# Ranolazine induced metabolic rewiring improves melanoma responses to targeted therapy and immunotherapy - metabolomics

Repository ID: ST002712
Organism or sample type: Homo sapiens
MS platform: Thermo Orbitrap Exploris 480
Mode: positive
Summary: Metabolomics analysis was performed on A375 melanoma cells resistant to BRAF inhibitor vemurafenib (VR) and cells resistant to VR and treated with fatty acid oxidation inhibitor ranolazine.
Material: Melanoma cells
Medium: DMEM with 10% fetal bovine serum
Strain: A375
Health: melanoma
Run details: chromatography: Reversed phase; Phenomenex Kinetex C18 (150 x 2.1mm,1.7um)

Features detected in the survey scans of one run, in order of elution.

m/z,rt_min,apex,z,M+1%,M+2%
94.546,0.60,4.8e5,-,-,-
94.547,0.60,3.1e5,-,-,-
152.036,0.60,3.1e5,-,-,-
97.552,0.60,1.6e5,-,-,-
100.025,0.60,1.5e5,-,-,-
97.053,0.60,1.4e5,-,-,-
103.552,0.60,1.3e5,-,-,-
72.028,0.60,1.1e5,-,-,-
85.045,0.60,1.1e5,-,-,-
229.099,0.60,1.0e5,-,-,-
103.053,0.60,8.6e4,-,-,-
265.016,0.60,8.0e4,-,-,-
103.055,0.60,7.5e4,-,-,-
82.039,0.60,7.4e4,-,-,-
141.051,0.60,7.4e4,-,-,-
377.677,0.60,5.3e4,-,-,-
195.025,0.60,4.8e4,-,-,-
124.584,0.60,7.6e4,-,-,-
127.075,0.60,7.4e4,-,-,-
109.579,0.60,6.0e4,-,-,-
255.939,0.60,4.7e4,-,-,-
183.989,0.60,3.9e4,-,-,-
147.113,0.61,5.4e5,-,-,-
304.894,0.61,1.9e5,-,-,-
408.919,0.62,8.5e5,1,15,-
204.957,0.62,8.0e5,1,12,13
476.907,0.62,6.6e5,1,17,9
544.894,0.62,6.2e5,1,15,-
680.869,0.62,3.6e5,1,31,-
140.068,0.62,3.5e5,-,-,-
760.355,0.62,1.2e5,-,-,-
440.869,0.62,1.1e5,-,-,-
288.922,0.62,1.1e5,-,-,-
372.882,0.62,1.0e5,-,-,-
794.349,0.62,1.0e5,2,118,-
236.907,0.62,7.1e4,-,-,-
612.882,0.62,5.0e5,1,25,-
725.860,0.62,3.8e5,1,22,-
691.866,0.62,3.5e5,1,23,-
759.854,0.62,3.5e5,-,-,-
